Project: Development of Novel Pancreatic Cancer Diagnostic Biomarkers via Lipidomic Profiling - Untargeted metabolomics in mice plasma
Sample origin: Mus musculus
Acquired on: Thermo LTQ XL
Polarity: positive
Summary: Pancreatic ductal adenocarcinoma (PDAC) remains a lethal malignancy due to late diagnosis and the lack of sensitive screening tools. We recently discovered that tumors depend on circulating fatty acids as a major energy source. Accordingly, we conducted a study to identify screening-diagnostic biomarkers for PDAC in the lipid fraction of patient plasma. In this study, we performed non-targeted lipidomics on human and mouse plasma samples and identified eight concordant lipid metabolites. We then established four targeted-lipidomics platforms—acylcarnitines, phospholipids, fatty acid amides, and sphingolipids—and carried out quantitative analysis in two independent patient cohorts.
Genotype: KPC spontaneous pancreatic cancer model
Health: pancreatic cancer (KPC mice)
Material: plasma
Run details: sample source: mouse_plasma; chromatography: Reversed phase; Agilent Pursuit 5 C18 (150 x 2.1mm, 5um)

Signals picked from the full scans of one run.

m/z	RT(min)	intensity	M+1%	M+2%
419.306	4.92	1.6e6	-	-
326.340	4.96	1.3e7	23	-
280.262	4.99	1.5e6	-	-
462.144	5.00	1.7e6	-	-
445.118	5.00	1.6e6	-	-
282.278	5.00	1.4e6	-	-
270.278	5.02	1.0e7	18	-
408.387	5.02	2.2e6	-	-
298.309	5.03	2.5e7	20	-
320.291	5.03	1.5e6	-	-
407.384	5.04	8.7e6	-	-
352.356	5.05	1.5e6	-	-
312.325	5.06	2.4e6	-	-
340.356	5.06	1.0e6	-	-
179.063	5.08	3.2e6	-	-
505.343	5.08	2.1e6	-	-
301.140	5.11	1.5e6	-	-
251.095	5.11	1.2e6	-	-
338.340	5.16	5.0e7	23	-
435.358	5.16	4.4e7	28	3
98.984	5.16	2.6e6	-	-
869.710	5.16	1.8e6	-	-
360.322	5.17	1.1e7	26	-
457.340	5.17	7.6e6	-	-
323.233	5.17	4.6e6	-	-
211.109	5.17	1.9e6	-	-
366.321	5.23	3.7e6	-	-
340.355	5.24	1.1e7	24	-
391.282	5.29	2.2e6	-	-
149.023	5.29	1.8e6	-	-
284.293	5.31	8.1e7	19	-
421.323	5.31	5.4e6	-	-
259.189	5.31	1.8e6	-	-
405.328	5.31	2.7e6	-	-
279.158	5.31	2.3e6	-	-
301.140	5.31	2.1e6	-	-
298.309	5.34	3.2e6	-	-
339.336	5.34	1.3e6	-	-
419.344	5.35	1.1e6	-	-
536.164	5.36	1.5e6	-	-
400.340	5.41	9.4e5	-	-
242.283	5.43	7.0e6	16	-
425.360	5.54	5.3e7	29	4
281.210	5.54	4.0e6	-	-
682.631	5.54	3.1e6	43	-
308.293	5.54	2.6e6	-	-
313.236	5.55	1.7e6	-	-
871.697	5.55	1.0e6	-	-
447.342	5.56	1.7e7	29	-
463.317	5.56	3.7e6	-	-
312.325	5.60	9.8e5	-	-
284.293	5.63	9.1e5	-	-
155.069	5.65	1.2e6	-	-
340.356	5.65	9.5e5	-	-
326.340	5.67	8.2e5	-	-
281.171	5.73	9.7e5	-	-
258.278	5.76	5.4e7	18	-
322.309	5.80	8.5e5	-	-
442.352	5.84	7.0e6	27	-
259.189	5.84	1.3e6	-	-
281.171	5.84	1.3e6	-	-
391.282	5.84	8.6e5	-	-
104.106	5.84	8.4e5	-	-
301.140	5.85	2.5e6	-	-
279.158	5.85	1.6e6	-	-
79.075	5.85	7.0e5	-	-
312.325	5.87	1.6e6	-	-
149.023	5.87	1.1e6	-	-
256.262	5.89	5.6e5	-	-
135.101	5.94	4.8e5	-	-
780.551	5.95	5.6e5	-	-
104.106	6.01	6.2e5	-	-
368.350	6.09	9.4e5	-	-
756.550	6.12	1.3e6	48	-
195.035	6.12	5.3e5	-	-
806.566	6.17	7.5e5	-	-
424.449	6.19	1.1e6	-	-
104.106	6.25	6.4e5	-	-
115.272	6.28	4.6e5	-	-
782.566	6.29	3.0e6	44	-
145.890	6.29	5.8e5	-	-
663.450	6.32	6.8e6	45	12
685.432	6.33	8.1e5	-	-
115.277	6.33	6.7e5	-	-
145.901	6.33	5.9e5	-	-
379.352	6.34	1.2e7	23	-
703.571	6.34	2.8e6	41	-
806.565	6.40	2.2e6	51	-
279.157	6.42	2.3e5	-	-
179.063	6.44	2.5e5	-	-
272.293	6.47	4.0e5	-	-
209.050	6.47	2.7e5	-	-
782.566	6.52	2.0e6	48	13
804.548	6.53	1.9e5	-	-
145.911	6.53	2.0e5	-	-
115.289	6.56	1.7e5	-	-
808.581	6.57	2.6e5	-	-
760.572	6.63	2.8e5	-	-
145.914	6.63	1.8e5	-	-
145.920	6.72	1.9e5	-	-
143.045	6.78	2.2e5	-	-
185.092	6.81	2.4e5	-	-
135.101	6.82	2.6e5	-	-
195.035	6.82	2.4e5	-	-
780.547	6.83	2.6e5	-	-
209.050	6.86	2.9e5	-	-
259.263	6.90	5.6e5	-	-
452.480	6.91	1.3e6	34	-
785.585	6.94	8.1e5	-	-
104.106	6.95	4.8e5	-	-
369.349	6.96	1.4e7	28	4
758.565	6.97	3.6e6	46	12
784.581	6.97	1.7e6	-	-
810.597	6.97	6.1e5	-	-
782.566	6.97	6.3e5	-	-
281.171	7.01	4.6e5	-	-
301.139	7.02	8.8e5	-	-
391.282	7.03	4.4e5	-	-
279.157	7.04	5.8e5	-	-
768.586	7.04	4.7e5	-	-
149.022	7.05	5.1e5	-	-
772.582	7.06	4.9e5	-	-
284.293	7.06	4.4e5	-	-
272.293	7.08	1.7e6	-	-
259.281	7.08	7.9e5	-	-
104.106	7.08	5.8e5	-	-
195.035	7.08	3.4e5	-	-
466.495	7.12	2.9e5	-	-
834.597	7.13	5.5e5	53	-
734.566	7.13	4.9e5	-	-
760.582	7.19	1.8e6	46	-
115.292	7.20	3.0e5	-	-
122.125	7.20	2.8e5	-	-
185.092	7.23	3.8e5	-	-
143.045	7.23	3.5e5	-	-
810.596	7.30	1.5e6	47	13
383.365	7.30	2.5e5	-	-
466.495	7.31	2.1e5	-	-
281.171	7.33	2.2e5	-	-
808.578	7.39	2.9e5	-	-
115.284	7.40	2.7e5	-	-
786.596	7.42	2.2e6	49	13
421.399	7.50	4.5e5	-	-
810.598	7.58	2.4e5	-	-
104.106	7.71	4.3e5	-	-
391.282	7.71	3.0e5	-	-
480.511	7.76	5.5e6	33	-
270.314	7.83	7.6e6	20	-
259.189	7.85	8.8e5	-	-
104.106	7.85	5.6e5	-	-
259.201	7.87	9.4e5	-	-
135.101	7.87	3.9e5	-	-
143.045	7.90	4.9e5	-	-
185.092	7.90	4.8e5	-	-
104.106	7.92	5.9e5	-	-
259.189	7.98	1.0e6	-	-
494.527	8.04	1.2e6	-	-
259.263	8.05	5.8e5	-	-
286.309	8.07	3.5e7	19	2
185.092	8.10	5.1e5	-	-
788.613	8.18	5.3e5	-	-
135.101	8.21	3.8e5	-	-
259.204	8.24	1.0e6	-	-
259.281	8.24	7.2e5	-	-
461.353	8.28	5.0e5	-	-
272.293	8.29	4.0e5	-	-
135.101	8.33	4.4e5	-	-
564.460	8.37	4.9e5	-	-
135.101	8.46	4.6e5	-	-
185.092	8.50	5.7e5	-	-
259.189	8.63	1.4e6	-	-
185.092	8.64	5.5e5	-	-
259.264	8.65	7.9e5	-	-
647.456	8.66	1.9e6	49	-
482.951	8.68	8.1e5	-	-
259.201	8.74	1.4e6	-	-
508.543	8.77	7.4e6	38	-
573.515	8.81	9.2e5	-	-
185.092	8.91	5.8e5	-	-
104.106	8.95	6.9e5	-	-
463.445	9.00	2.1e7	29	4
259.281	9.00	1.0e6	-	-
522.558	9.16	9.3e5	-	-
813.680	9.20	6.8e5	-	-
135.101	9.28	5.0e5	-	-
135.101	9.35	4.5e5	-	-
79.075	9.40	5.8e5	-	-
143.045	9.40	5.8e5	-	-
272.293	9.43	5.2e5	-	-
104.106	9.44	7.3e5	-	-
259.263	9.50	8.5e5	-	-
258.278	9.56	6.0e6	-	-
259.189	9.56	1.5e6	-	-
259.268	9.56	1.0e6	-	-
369.350	9.65	7.9e5	-	-
272.293	9.65	5.1e5	-	-
259.263	9.76	8.5e5	-	-
104.106	9.84	8.0e5	-	-
259.199	10.01	1.4e6	-	-
143.045	10.02	6.7e5	-	-
